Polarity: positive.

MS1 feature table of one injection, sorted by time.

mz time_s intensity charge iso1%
647.118 23 3.5e3 - -
154.058 23 3.4e3 - -
641.105 23 9.5e3 1 19
465.052 23 9.0e3 - -
369.252 23 8.0e3 - -
449.077 23 5.9e3 - -
825.152 23 5.7e3 - -
814.285 23 5.5e3 - -
228.978 23 3.6e3 - -
809.173 23 3.6e3 - -
249.989 23 2.8e3 - -
803.159 23 1.0e4 1 22
102.091 23 8.7e3 - -
867.246 23 7.6e3 - -
343.210 23 7.1e3 - -
304.162 23 6.8e3 - -
272.068 23 6.8e3 - -
274.093 23 4.7e3 - -
432.246 23 3.7e3 - -
244.168 23 3.5e3 - -
243.152 23 2.9e3 - -
317.196 23 2.8e3 - -
590.285 23 2.6e3 - -
136.062 24 1.4e4 - -
353.095 24 1.2e4 2 29
263.018 24 1.2e4 - -
348.072 24 1.2e4 - -
517.269 24 9.5e3 - -
176.038 24 9.2e3 - -
386.241 24 9.1e3 - -
390.237 24 8.7e3 - -
345.215 24 8.6e3 1 21
361.187 24 8.2e3 - -
851.273 24 7.7e3 - -
477.273 24 7.3e3 - -
443.195 24 7.0e3 - -
375.222 24 6.7e3 - -
512.263 24 6.6e3 - -
542.372 24 6.2e3 1 40
314.084 24 5.7e3 - -
112.050 24 5.4e3 - -
400.234 24 5.2e3 - -
272.173 24 5.2e3 - -
360.225 24 4.9e3 - -
499.118 24 4.4e3 - -
430.240 24 4.2e3 - -
311.968 24 4.0e3 - -
259.140 24 4.0e3 - -
401.144 24 3.9e3 - -
330.061 24 3.9e3 - -
385.171 24 3.6e3 - -
486.285 24 3.6e3 - -
416.248 24 3.0e3 - -
306.133 24 3.0e3 - -
373.219 24 2.9e3 - -
320.110 24 2.9e3 - -
428.288 24 2.8e3 - -
293.950 24 2.7e3 - -
256.636 24 2.7e3 - -
461.273 24 2.6e3 - -
152.056 24 1.3e4 - -
172.134 24 9.0e3 - -
192.160 24 7.3e3 - -
396.965 24 3.8e3 - -
471.162 24 3.0e3 - -
515.150 24 2.9e3 2 41
88.022 24 2.7e3 - -
234.908 24 2.7e3 - -
405.211 24 1.1e4 1 16
192.033 24 4.4e3 - -
179.992 24 3.6e3 - -
316.996 25 8.2e3 - -
193.931 25 6.3e3 - -
161.981 25 5.6e3 - -
223.965 25 3.6e3 - -
275.933 25 3.5e3 - -
207.986 25 3.3e3 - -
131.930 25 2.6e3 - -
172.957 25 3.3e3 - -
344.035 25 3.2e3 - -
204.997 25 8.3e3 - -
270.955 25 3.7e3 - -
202.039 25 3.1e3 - -
163.972 25 2.6e3 - -
130.527 26 4.7e3 - -
270.952 26 3.5e3 - -
218.154 26 4.2e3 - -
146.117 26 2.8e3 - -
218.151 27 4.1e3 - -
112.007 27 3.0e3 - -
233.915 27 2.9e3 - -
218.983 27 8.3e3 - -
139.531 27 5.0e3 - -
236.999 27 3.2e3 - -
298.049 27 2.9e3 - -
223.008 28 3.9e3 - -
266.892 28 2.7e3 - -
172.977 28 3.0e3 - -
232.013 29 5.3e3 - -
112.978 29 2.7e3 - -
